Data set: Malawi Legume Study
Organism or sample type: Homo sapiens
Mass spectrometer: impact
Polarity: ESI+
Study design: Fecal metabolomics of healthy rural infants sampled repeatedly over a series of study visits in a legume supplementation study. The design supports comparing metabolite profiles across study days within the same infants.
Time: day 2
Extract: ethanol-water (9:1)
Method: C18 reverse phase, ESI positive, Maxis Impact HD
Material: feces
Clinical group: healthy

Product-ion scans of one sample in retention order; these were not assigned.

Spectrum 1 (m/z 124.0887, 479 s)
102.956	3
115.961	3
124.087	100

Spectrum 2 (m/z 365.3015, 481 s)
83.079	7
158.965	12
174.986	8
185.864	8
203.179	7
226.952	11
303.080	7
312.022	7
353.363	10
365.306	100

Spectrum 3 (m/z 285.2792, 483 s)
83.084	10
85.098	15
89.057	16
99.118	12
109.096	10
111.072	10
117.089	11
228.888	17
261.897	17
285.283	100

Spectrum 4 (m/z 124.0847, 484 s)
83.057	4
84.057	4
124.087	100

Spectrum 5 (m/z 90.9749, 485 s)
78.997	81
87.983	97
89.001	100

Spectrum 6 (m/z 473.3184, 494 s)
249.071	48
250.076	15
305.128	61
306.136	14
361.192	100
362.201	55
417.249	75
418.255	23
471.373	12
473.315	58

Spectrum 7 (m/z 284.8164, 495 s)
81.065	67
90.977	100
95.084	72
118.081	63
135.117	61
157.976	61
224.206	83
228.899	72
246.906	63
251.912	65

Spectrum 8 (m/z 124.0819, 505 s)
83.060	100
107.058	94
116.971	62

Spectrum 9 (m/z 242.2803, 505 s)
128.954	36
184.887	100
191.898	53

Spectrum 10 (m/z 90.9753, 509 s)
88.004	100
89.005	45

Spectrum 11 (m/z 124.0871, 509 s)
115.966	2
124.087	100

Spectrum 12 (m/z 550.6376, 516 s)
170.913	3
191.801	3
210.109	4
239.912	4
296.330	4
298.343	10
313.949	4
389.318	3
547.492	5
550.631	100

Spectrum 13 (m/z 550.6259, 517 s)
155.110	3
177.167	4
282.284	4
296.263	3
298.351	6
382.341	3
384.740	3
477.284	3
535.527	3
550.631	100

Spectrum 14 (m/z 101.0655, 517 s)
98.003	100

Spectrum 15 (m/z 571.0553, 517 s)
117.089	9
192.901	9
229.149	12
284.294	10
285.305	9
354.806	8
387.211	8
468.316	9
568.559	19
571.053	100

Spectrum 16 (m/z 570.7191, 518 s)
186.124	11
337.110	7
346.788	7
424.729	8
467.355	7
502.314	7
513.000	7
552.530	6
568.573	13
570.716	100

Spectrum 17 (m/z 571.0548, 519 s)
117.070	7
169.023	6
200.954	8
300.291	11
303.211	8
311.305	6
336.934	7
446.809	7
568.566	7
571.052	100

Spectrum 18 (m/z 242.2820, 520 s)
85.087	8
161.970	8
174.077	14
174.901	6
177.975	6
184.052	6
184.891	20
199.138	6
242.282	100

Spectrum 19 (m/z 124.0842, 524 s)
83.057	2
116.973	1
124.086	100

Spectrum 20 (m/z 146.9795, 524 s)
104.046	9
121.973	3
122.967	4
123.935	5
123.964	100
129.967	4
133.960	13
146.980	23

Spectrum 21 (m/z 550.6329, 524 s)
93.065	4
108.087	4
184.891	4
298.348	14
471.288	3
490.988	4
536.508	3
547.398	3
548.595	3
550.628	100

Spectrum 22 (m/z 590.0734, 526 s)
90.976	12
107.966	13
184.888	14
299.157	11
520.843	10
565.030	11
587.553	93
588.371	19
588.554	35
590.069	100

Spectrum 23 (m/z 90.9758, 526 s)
83.138	66
84.497	34
88.003	100
89.001	66

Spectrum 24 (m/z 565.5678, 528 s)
184.889	21
282.230	14
282.283	80
283.289	11
299.308	17
310.310	96
311.317	20
328.339	21
352.793	25
565.562	100

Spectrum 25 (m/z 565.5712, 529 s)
158.963	22
281.294	18
282.280	54
283.284	32
299.305	20
309.328	17
310.308	100
311.312	21
327.332	31
565.565	95

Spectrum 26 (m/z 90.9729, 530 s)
78.986	28
88.002	100
88.489	24
88.615	26

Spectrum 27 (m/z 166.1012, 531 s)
120.084	7
122.084	6
123.061	6
124.085	63
125.068	7
125.090	5
131.047	6
148.093	8
149.091	7
166.099	100

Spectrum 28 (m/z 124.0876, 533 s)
83.058	1
116.972	1
124.087	100

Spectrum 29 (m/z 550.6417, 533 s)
80.950	38
149.131	44
182.894	51
190.904	100
298.343	80
326.852	39
384.746	51
503.856	33
545.260	42
548.450	48

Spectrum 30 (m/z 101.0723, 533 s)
100.006	5
100.112	12
101.071	100
101.109	6

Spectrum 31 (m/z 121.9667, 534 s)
82.063	12
85.938	16
121.966	100

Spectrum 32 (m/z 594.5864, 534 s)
236.236	49
254.248	36
264.269	87
265.273	30
284.818	17
343.165	19
558.580	16
559.557	22
576.575	100
577.577	28

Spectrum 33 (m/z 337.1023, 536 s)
82.944	5
145.019	4
169.033	5
203.124	4
214.088	5
233.068	6
277.141	4
290.947	4
337.104	100

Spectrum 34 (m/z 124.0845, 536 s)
83.059	2
84.058	1
107.058	1
115.965	1
116.969	1
124.086	100

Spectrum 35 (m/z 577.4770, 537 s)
162.979	11
229.055	12
236.239	33
246.840	11
264.270	11
323.257	21
387.244	11
575.354	11
575.411	21
577.480	100

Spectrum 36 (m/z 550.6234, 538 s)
158.968	3
177.166	2
184.891	3
226.949	4
298.349	11
299.349	3
314.998	2
377.074	2
534.474	2
550.630	100

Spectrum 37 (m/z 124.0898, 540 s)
83.060	2
84.044	1
84.059	1
124.087	100

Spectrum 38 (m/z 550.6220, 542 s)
90.978	3
145.907	2
282.274	3
296.325	3
298.339	3
384.730	3
543.565	3
547.844	3
548.063	3
550.629	100

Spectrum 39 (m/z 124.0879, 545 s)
82.067	1
83.059	5
84.041	1
116.970	1
124.086	100

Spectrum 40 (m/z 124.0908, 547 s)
81.063	68
83.060	100
107.042	49

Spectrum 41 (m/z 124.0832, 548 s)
83.059	1
115.963	1
121.962	1
124.086	100

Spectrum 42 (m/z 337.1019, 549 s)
128.953	7
184.872	7
213.893	11
252.148	6
295.157	6
322.328	7
327.922	9
333.823	7
335.142	9
337.102	100

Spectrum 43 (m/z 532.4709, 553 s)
90.976	19
102.054	10
158.962	18
181.084	8
184.891	9
226.951	100
362.925	10
465.237	12
518.502	11
532.464	68

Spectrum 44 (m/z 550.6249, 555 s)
87.022	2
158.939	2
214.990	2
216.924	4
295.955	2
298.345	11
342.796	2
515.078	2
536.502	3
550.628	100

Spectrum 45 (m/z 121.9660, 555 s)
120.057	14
121.966	100

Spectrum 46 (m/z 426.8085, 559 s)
90.976	100
165.095	9
184.891	12
189.089	10
210.920	11
226.948	14
252.871	9
312.832	11
423.989	10
425.285	12

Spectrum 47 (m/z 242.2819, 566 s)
85.100	8
90.977	11
106.948	5
107.966	12
133.971	7
135.056	6
175.950	5
183.089	6
242.285	100

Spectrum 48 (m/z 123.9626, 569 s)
84.063	8
121.963	6
123.963	100

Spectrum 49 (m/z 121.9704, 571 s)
120.979	15
121.966	100
122.093	18

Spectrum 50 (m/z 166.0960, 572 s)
84.047	7
97.074	7
124.063	8
124.086	100
125.088	10
136.036	7
149.065	5
151.011	7
166.099	85

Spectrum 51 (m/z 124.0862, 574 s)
83.060	4
124.087	100

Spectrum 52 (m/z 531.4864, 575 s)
90.976	18
158.964	23
163.042	3
213.841	3
226.950	50
298.968	4
299.302	3
350.766	5
529.388	4
531.488	100

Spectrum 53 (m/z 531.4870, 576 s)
90.977	11
158.963	7
184.889	3
190.901	2
226.952	43
228.926	3
255.038	2
294.952	2
529.424	2
531.487	100

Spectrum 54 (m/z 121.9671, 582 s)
108.937	6
121.965	100

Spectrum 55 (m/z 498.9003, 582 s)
90.975	53
158.965	39
161.024	9
184.889	10
203.045	9
226.950	100
294.946	13
430.257	12
496.816	9
497.324	14

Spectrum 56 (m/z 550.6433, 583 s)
80.947	23
216.923	19
241.025	13
243.943	38
255.133	15
296.330	20
298.345	100
300.364	27
308.193	17
493.924	14

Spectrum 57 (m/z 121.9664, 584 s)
105.068	5
121.967	100

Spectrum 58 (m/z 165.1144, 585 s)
119.979	9
124.084	100
136.090	10
148.086	32
149.086	9
165.111	51

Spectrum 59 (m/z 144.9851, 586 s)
121.966	100
122.968	6
123.965	8
131.963	11
144.981	30

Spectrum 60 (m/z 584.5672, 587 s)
226.952	19
263.964	21
298.276	14
327.344	17
547.772	14
566.550	47
567.563	19
582.362	45
582.870	19
584.560	100

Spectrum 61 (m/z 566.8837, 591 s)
158.965	37
226.953	86
264.272	100
265.275	27
282.284	23
283.281	22
294.936	33
362.923	31
431.951	22
546.521	49

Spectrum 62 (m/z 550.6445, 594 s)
158.959	24
200.949	27
208.954	22
226.954	36
297.702	28
298.348	100
299.348	32
315.192	40
413.140	26
531.236	27

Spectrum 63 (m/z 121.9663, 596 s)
103.954	7
121.964	100

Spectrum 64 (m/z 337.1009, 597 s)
124.050	7
135.005	4
183.106	6
184.890	6
253.153	6
269.011	4
318.045	6
335.145	8
335.221	5
337.105	100

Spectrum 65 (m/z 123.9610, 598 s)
83.059	45
122.082	19
123.963	100

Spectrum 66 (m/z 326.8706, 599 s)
90.976	100
116.970	3
158.966	31
159.979	3
184.892	3
190.898	10
190.975	4
191.900	5
237.124	4
266.113	3

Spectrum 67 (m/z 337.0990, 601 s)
109.027	43
135.002	100
190.915	80
254.139	46
268.954	70
268.994	83
269.939	52
271.041	48
276.117	59
296.979	74

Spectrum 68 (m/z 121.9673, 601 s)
121.086	10
121.965	100
122.079	11

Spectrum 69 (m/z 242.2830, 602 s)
107.965	7
175.956	3
198.220	6
242.284	100

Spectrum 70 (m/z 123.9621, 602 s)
83.059	100
107.057	62

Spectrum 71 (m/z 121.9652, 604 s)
121.966	100
122.072	34
122.098	34

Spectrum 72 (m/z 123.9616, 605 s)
83.058	21
84.056	14
107.058	47
123.965	100

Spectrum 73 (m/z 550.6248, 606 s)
80.946	2
226.956	3
243.956	2
256.956	2
264.267	2
298.348	12
366.954	1
534.518	2
548.612	1
550.630	100

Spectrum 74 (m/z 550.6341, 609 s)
226.953	3
281.901	2
298.344	12
299.347	4
332.194	2
414.992	2
513.085	2
548.564	2
548.610	2
550.627	100

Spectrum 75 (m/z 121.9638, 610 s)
120.964	6
121.909	5
121.966	100
122.072	15
122.096	5

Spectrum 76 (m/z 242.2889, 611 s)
85.099	11
90.973	3
107.968	2
132.972	3
152.964	3
158.958	2
195.972	3
202.981	4
242.285	100

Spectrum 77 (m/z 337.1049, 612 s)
132.993	9
135.003	11
181.085	4
200.972	3
213.023	6
268.997	3
292.955	4
335.160	3
335.334	4
337.103	100

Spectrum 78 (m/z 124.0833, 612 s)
83.057	2
97.074	1
105.934	1
107.050	1
122.095	1
124.087	100

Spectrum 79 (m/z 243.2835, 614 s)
85.099	16
86.102	16
90.977	32
107.965	89
127.170	28
147.121	22
159.086	14
175.949	23
186.113	19
243.283	100

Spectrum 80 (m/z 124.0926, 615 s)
79.909	58
83.061	100
107.057	77

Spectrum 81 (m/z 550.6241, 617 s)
90.976	3
226.951	3
269.087	1
296.327	1
298.347	9
299.349	3
481.205	1
483.002	1
548.644	2
550.630	100

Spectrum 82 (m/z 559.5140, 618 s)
90.978	12
195.968	5
216.926	11
226.953	22
287.984	5
352.897	8
353.062	5
353.793	6
557.497	11
559.516	100

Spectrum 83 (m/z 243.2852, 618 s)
85.101	10
106.939	13
107.966	48
117.056	9
158.960	14
202.117	10
243.289	100

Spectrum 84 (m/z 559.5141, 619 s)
90.975	11
200.952	5
216.924	11
218.922	8
226.952	22
295.904	5
323.030	5
352.901	10
557.496	5
559.519	100

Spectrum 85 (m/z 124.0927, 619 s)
80.042	21
83.059	100
107.061	28

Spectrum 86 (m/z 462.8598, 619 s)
90.976	86
107.969	5
158.963	63
165.058	6
226.950	100
274.913	7
327.998	7
368.947	7
414.276	5
461.299	11

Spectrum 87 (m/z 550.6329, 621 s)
90.978	1
158.964	2
184.895	2
187.005	1
211.040	1
226.947	3
243.936	1
298.348	10
299.341	1
550.629	100

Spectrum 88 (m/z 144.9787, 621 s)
121.966	100
123.963	7
131.960	13
144.983	25

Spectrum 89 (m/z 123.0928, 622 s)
83.060	7
123.092	100

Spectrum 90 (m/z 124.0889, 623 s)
83.061	1
124.087	100

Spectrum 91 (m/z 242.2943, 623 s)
85.099	80
107.963	100
158.965	50
175.028	27
201.136	28

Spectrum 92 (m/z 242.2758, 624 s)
85.102	100
87.969	38
90.968	28
107.055	28
107.966	49
175.953	26
187.142	24
196.973	32

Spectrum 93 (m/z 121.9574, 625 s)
77.043	100

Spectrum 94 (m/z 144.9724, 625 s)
121.965	100
123.964	9
131.962	11

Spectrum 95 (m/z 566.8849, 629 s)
90.975	22
158.964	40
226.951	100
264.270	36
282.281	14
294.943	28
295.895	14
362.928	30
430.913	18
548.550	20

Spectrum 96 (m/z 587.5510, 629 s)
158.965	12
216.923	6
244.928	5
265.174	7
363.086	5
391.329	5
392.026	5
449.193	5
585.540	7
587.547	100

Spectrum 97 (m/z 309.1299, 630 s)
172.999	5
175.003	5
200.095	6
226.962	5
240.893	4
240.945	5
241.039	7
263.943	6
307.238	7
309.132	100
